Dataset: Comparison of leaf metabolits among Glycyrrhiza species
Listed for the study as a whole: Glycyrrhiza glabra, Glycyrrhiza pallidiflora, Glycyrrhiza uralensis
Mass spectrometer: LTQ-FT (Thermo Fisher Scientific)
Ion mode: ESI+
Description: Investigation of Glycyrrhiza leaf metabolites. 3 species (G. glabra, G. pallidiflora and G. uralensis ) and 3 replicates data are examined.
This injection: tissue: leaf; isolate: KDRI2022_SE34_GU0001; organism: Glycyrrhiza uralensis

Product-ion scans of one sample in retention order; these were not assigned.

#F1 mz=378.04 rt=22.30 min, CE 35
mass/charge, abundance
310.00, 999

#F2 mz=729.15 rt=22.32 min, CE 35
mass/charge, abundance
567.08, 151
549.15, 76
481.05, 458
361.10, 95
319.07, 999

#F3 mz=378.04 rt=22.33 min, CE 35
mass/charge, abundance
309.96, 999

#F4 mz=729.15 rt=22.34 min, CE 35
mass/charge, abundance
566.98, 144
549.14, 71
481.02, 480
361.09, 94
319.12, 999

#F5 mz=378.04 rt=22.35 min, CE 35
mass/charge, abundance
309.96, 999

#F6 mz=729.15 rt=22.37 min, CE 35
mass/charge, abundance
566.99, 141
549.04, 80
480.99, 490
361.11, 91
319.07, 999

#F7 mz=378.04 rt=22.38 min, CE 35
mass/charge, abundance
309.94, 999

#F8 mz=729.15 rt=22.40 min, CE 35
mass/charge, abundance
567.09, 151
549.07, 79
481.03, 470
361.20, 95
319.12, 999

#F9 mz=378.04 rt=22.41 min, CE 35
mass/charge, abundance
309.98, 999

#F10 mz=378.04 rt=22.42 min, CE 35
mass/charge, abundance
310.00, 999

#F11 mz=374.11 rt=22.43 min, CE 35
mass/charge, abundance
356.78, 256
355.89, 86
338.82, 308
333.31, 33
319.32, 37
147.05, 999
119.12, 53

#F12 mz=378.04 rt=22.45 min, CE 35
mass/charge, abundance
309.98, 999

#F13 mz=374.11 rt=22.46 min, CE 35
mass/charge, abundance
356.84, 231
356.08, 77
338.73, 398
147.13, 999
119.08, 38

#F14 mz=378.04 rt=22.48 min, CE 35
mass/charge, abundance
309.97, 999

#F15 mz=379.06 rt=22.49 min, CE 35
mass/charge, abundance
361.12, 140
310.98, 463
309.98, 142
233.02, 999
215.03, 64
169.10, 81

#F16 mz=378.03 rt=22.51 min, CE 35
mass/charge, abundance
309.97, 999

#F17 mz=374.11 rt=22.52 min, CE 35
mass/charge, abundance
356.59, 349
338.90, 321
337.93, 68
147.03, 999
119.01, 47

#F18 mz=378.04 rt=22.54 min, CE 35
mass/charge, abundance
309.96, 999

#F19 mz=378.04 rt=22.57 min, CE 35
mass/charge, abundance
309.96, 999

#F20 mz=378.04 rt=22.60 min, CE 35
mass/charge, abundance
309.97, 999

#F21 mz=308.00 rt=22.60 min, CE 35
mass/charge, abundance
280.03, 999
265.95, 507
245.12, 116
244.06, 875
237.95, 33
209.10, 90
208.06, 75
202.00, 306
180.15, 35
175.08, 75

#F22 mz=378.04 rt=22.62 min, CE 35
mass/charge, abundance
309.99, 999

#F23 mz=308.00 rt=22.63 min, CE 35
mass/charge, abundance
279.97, 999
265.95, 525
245.14, 122
244.06, 887
209.16, 92
208.12, 69
202.06, 298
180.15, 34
174.99, 96

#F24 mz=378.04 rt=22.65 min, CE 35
mass/charge, abundance
309.96, 999

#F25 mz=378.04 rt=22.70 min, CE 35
mass/charge, abundance
309.94, 999

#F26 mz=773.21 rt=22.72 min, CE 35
mass/charge, abundance
626.95, 425
611.08, 460
610.47, 42
465.05, 999
449.11, 136
413.22, 31
303.18, 413

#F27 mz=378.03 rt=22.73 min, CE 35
mass/charge, abundance
309.95, 999

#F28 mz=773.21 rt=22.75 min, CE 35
mass/charge, abundance
627.00, 435
610.92, 479
465.05, 999
449.17, 147
303.07, 380

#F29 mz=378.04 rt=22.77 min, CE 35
mass/charge, abundance
309.99, 999

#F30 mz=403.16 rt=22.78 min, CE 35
mass/charge, abundance
335.10, 328
333.13, 999
275.17, 34
271.13, 84

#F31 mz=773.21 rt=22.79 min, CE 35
mass/charge, abundance
755.13, 52
626.93, 427
610.98, 385
610.34, 50
465.04, 999
449.15, 144
431.13, 39
303.16, 385

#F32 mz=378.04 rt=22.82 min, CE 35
mass/charge, abundance
309.97, 999

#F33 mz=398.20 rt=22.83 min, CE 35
mass/charge, abundance
312.90, 141
312.24, 38
294.94, 999
276.88, 86
259.00, 230
241.08, 41
163.00, 35

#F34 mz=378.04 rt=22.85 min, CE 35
mass/charge, abundance
309.97, 999

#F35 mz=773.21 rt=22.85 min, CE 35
mass/charge, abundance
755.15, 46
626.92, 462
610.93, 395
465.02, 999
449.11, 96
345.17, 34
303.08, 384

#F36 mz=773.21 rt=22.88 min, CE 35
mass/charge, abundance
755.04, 36
626.93, 489
610.98, 368
465.11, 999
449.11, 100
303.07, 448

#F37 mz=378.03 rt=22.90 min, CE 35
mass/charge, abundance
309.98, 999

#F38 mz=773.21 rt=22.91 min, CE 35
mass/charge, abundance
755.13, 33
626.92, 452
610.93, 310
465.06, 999
449.18, 103
303.07, 411

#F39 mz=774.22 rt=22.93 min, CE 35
mass/charge, abundance
756.06, 176
628.06, 530
627.10, 131
612.00, 434
611.06, 146
595.84, 60
594.02, 44
466.03, 999
465.01, 529
450.11, 127
449.20, 51
304.15, 282
303.08, 340

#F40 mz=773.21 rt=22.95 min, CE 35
mass/charge, abundance
755.09, 35
626.92, 450
611.09, 285
465.03, 999
449.15, 82
303.10, 394
